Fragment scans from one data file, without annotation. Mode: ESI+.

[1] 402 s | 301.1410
1. 301.1410|1000

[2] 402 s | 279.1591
1. 279.1591|1000

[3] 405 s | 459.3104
1. 441.2996|1000
2. 459.3104|778

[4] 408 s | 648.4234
1. 648.4233|1000

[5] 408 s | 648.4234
1. 184.0734|1000
2. 648.4233|810

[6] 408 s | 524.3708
1. 524.3708|1000

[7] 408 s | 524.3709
1. 184.0734|1000
2. 524.3721|542

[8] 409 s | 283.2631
1. 265.2529|1000

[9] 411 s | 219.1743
1. 219.1743|1000

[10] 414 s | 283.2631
1. 265.2526|1000
2. 283.2623|733
3. 57.0699|721

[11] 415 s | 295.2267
1. 295.2270|1000

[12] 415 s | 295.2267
1. 295.2270|1000

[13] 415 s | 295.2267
1. 295.2268|1000

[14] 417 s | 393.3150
1. 393.3148|1000
2. 69.0699|926

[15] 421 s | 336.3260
1. 336.3260|1000

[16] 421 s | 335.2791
1. 335.2791|1000

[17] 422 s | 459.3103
1. 459.3103|1000

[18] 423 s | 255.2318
1. 255.2318|1000

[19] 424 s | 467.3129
1. 467.3131|1000
2. 51.9239|50

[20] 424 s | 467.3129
1. 467.3130|1000

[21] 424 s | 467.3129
1. 467.3134|1000
2. 51.9239|50

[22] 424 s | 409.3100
1. 409.3102|1000
2. 69.0699|937

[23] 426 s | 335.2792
1. 335.2792|1000

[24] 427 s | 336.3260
1. 336.3270|1000
2. 319.2852|951

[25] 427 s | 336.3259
1. 319.2844|1000
2. 336.3284|662
3. 151.0966|368
4. 89.0597|309

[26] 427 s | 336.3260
1. 336.3260|1000

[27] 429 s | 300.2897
1. 300.2897|1000
2. 62.0601|960

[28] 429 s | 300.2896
1. 300.2898|1000
2. 62.0601|999

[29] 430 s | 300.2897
1. 300.2897|1000

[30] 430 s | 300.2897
1. 300.2899|1000
2. 62.0601|879

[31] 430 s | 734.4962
1. 734.4967|1000

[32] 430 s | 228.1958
1. 228.1965|1000

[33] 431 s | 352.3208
1. 352.3217|1000
2. 335.2946|659

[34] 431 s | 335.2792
1. 57.0699|1000
2. 115.1117|767
3. 75.0440|765
4. 59.0492|364

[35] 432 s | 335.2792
1. 57.0699|1000
2. 115.1118|738
3. 75.0441|730

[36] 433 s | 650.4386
1. 650.4388|1000

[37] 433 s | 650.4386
1. 184.0735|1000
2. 650.4384|868

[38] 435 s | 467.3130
1. 467.3130|1000

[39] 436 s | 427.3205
1. 427.3205|1000
2. 392.3309|930

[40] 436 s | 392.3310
1. 392.3310|1000

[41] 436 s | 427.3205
1. 427.3198|1000

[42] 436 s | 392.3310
1. 392.3315|1000
2. 172.1122|243

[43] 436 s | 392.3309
1. 392.3316|1000
2. 157.1224|713

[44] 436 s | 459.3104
1. 459.3110|1000
2. 69.0699|261

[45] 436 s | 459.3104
1. 69.0699|1000
2. 459.3102|476

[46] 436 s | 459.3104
1. 459.3106|1000
2. 69.0699|280

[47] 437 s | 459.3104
1. 459.3104|1000

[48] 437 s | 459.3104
1. 459.3106|1000
2. 69.0699|278

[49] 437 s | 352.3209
1. 352.3209|1000
2. 350.3266|28

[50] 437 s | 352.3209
1. 352.3208|1000
2. 335.2943|640

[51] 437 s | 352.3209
1. 352.3213|1000
2. 335.2946|743

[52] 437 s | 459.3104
1. 69.0699|1000
2. 459.3109|491

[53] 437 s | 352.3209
1. 352.3210|1000
2. 335.2946|593

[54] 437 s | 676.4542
1. 676.4543|1000

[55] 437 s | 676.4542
1. 184.0735|1000
2. 676.4547|809

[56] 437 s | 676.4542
1. 184.0735|1000
2. 676.4547|794

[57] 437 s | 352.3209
1. 352.3209|1000
2. 335.2946|636

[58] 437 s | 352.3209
1. 352.3211|1000
2. 335.2945|715

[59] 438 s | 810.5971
1. 810.5971|1000

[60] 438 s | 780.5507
1. 780.5511|1000
2. 721.4775|605

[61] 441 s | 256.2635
1. 256.2635|1000

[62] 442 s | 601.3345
1. 601.3345|1000

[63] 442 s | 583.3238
1. 583.3238|1000

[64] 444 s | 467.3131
1. 202.0777|1000
2. 203.0808|137
3. 110.0199|96
4. 463.1304|64
5. 81.0447|61
6. 111.0201|52
7. 445.3309|49
8. 171.1491|43
9. 427.3204|40
10. 144.9821|35

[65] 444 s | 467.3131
1. 467.3107|1000

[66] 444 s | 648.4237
1. 184.0735|1000
2. 648.4232|805

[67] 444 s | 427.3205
1. 57.0699|1000

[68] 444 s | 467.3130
1. 467.3144|1000

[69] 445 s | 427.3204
1. 427.3204|1000

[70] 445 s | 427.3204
1. 427.3237|1000
2. 409.3097|599
3. 69.0699|511
4. 57.0699|444

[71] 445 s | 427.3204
1. 57.0699|1000

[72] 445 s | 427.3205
1. 427.3235|1000
2. 57.0699|462

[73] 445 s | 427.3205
1. 427.3191|1000
2. 57.0699|752

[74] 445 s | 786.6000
1. 786.6001|1000

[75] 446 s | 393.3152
1. 393.3152|1000

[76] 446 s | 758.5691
1. 758.5692|1000

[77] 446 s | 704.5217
1. 704.5218|1000

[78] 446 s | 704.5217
1. 184.0734|1000
2. 704.5226|763

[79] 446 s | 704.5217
1. 184.0735|1000
2. 704.5228|715

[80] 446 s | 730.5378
1. 730.5378|1000

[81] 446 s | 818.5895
1. 818.5893|1000

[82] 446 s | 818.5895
1. 184.0733|1000
2. 818.5894|999

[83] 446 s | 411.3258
1. 411.3258|1000
2. 393.3150|472

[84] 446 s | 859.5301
1. 859.5302|1000

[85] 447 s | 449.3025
1. 449.3024|1000

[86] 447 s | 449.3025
1. 449.3052|1000

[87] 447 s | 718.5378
1. 718.5378|1000

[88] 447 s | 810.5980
1. 810.5977|1000
2. 751.5247|176
3. 146.9819|124
4. 627.5325|86
5. 86.0964|61
6. 90.0681|45

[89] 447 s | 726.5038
1. 726.5040|1000

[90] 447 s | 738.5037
1. 738.5040|1000

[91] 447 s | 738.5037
1. 738.5042|1000
2. 164.0084|124

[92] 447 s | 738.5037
1. 738.5037|1000
2. 164.0083|145

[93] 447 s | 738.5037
1. 738.5045|1000
2. 164.0083|161

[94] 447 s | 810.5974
1. 810.5973|1000

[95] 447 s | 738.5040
1. 738.5039|1000
2. 679.4304|384

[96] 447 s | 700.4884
1. 700.4884|1000

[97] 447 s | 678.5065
1. 678.5065|1000

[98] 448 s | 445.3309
1. 445.3283|1000
2. 427.3186|593
3. 359.0284|428
4. 429.0893|341
5. 69.0699|304

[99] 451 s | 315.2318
1. 315.2318|1000

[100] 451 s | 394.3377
1. 394.3380|1000
2. 393.3343|62

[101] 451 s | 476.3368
1. 476.3367|1000

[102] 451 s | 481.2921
1. 481.2925|1000
2. 355.2244|97

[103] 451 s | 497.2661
1. 497.2661|1000
2. 55.2521|50

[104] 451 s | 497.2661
1. 497.2655|1000

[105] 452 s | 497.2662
1. 497.2663|1000

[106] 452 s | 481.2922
1. 481.2920|1000
2. 355.2250|69

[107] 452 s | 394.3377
1. 392.3311|1000
2. 394.3378|48

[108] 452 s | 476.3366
1. 476.3135|1000

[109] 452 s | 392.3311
1. 392.3311|1000

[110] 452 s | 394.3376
1. 394.3378|1000
2. 393.3341|53

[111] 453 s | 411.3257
1. 411.3255|1000

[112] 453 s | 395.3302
1. 395.3338|1000
2. 69.0699|436
3. 377.3202|161
4. 83.0856|123
5. 125.1325|110

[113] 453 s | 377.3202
1. 377.3202|1000

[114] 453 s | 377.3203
1. 377.3217|1000

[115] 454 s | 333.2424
1. 315.2319|1000
2. 333.2425|299

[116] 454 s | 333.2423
1. 333.2423|1000

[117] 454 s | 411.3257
1. 411.3259|1000
2. 393.3154|327

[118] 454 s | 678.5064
1. 678.5065|1000
